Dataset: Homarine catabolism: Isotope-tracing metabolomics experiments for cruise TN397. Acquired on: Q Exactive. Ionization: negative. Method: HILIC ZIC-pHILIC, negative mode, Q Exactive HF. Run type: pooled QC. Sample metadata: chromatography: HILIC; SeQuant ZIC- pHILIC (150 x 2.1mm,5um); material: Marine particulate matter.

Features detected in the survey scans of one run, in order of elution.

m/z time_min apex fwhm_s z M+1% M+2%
251.1049 12.87 6.3e4 5 - - -
227.1049 12.88 6.5e4 22 - - -
188.0825 12.88 5.1e4 6 - - -
149.0711 12.88 4.9e4 17 - - -
175.0618 12.90 5.8e5 33 1 7 -
147.0667 12.90 5.5e5 35 - - -
186.0779 12.90 4.6e5 35 - - -
89.0133 12.90 4.2e5 32 - - -
111.0189 12.90 3.6e5 36 - - -
135.0554 12.90 2.6e5 19 - - -
184.0623 12.90 2.3e5 15 - - -
119.0604 12.90 2.1e5 31 - - -
123.0189 12.90 2.1e5 26 - - -
135.0666 12.90 2.0e5 24 - - -
200.0938 12.90 1.9e5 14 - - -
108.0385 12.90 1.8e5 37 - - -
213.0891 12.90 1.8e5 17 - - -
100.0393 12.90 1.7e5 75 - - -
158.0715 12.90 1.7e5 12 - - -
174.0778 12.90 1.7e5 21 - - -
112.9981 12.90 1.7e5 8 - - -
185.0827 12.90 1.5e5 20 - - -
143.0353 12.90 1.3e5 22 - - -
230.1047 12.90 1.2e5 7 - - -
176.0571 12.90 1.2e5 20 - - -
95.0603 12.90 1.2e5 35 - - -
211.0735 12.90 1.2e5 21 - - -
149.0541 12.90 1.1e5 8 - - -
123.0666 12.90 1.1e5 23 - - -
96.0192 12.90 9.6e4 21 - - -
176.0823 12.90 9.4e4 20 - - -
96.0317 12.90 8.0e4 22 - - -
255.1000 12.90 8.0e4 13 - - -
203.0571 12.90 7.9e4 17 - - -
165.0408 12.90 7.5e4 20 - - -
207.0884 12.90 7.3e4 31 - - -
164.0651 12.90 7.0e4 31 - - -
83.0320 12.90 6.8e4 39 - - -
174.0414 12.90 6.3e4 7 - - -
163.0698 12.90 6.1e4 11 - - -
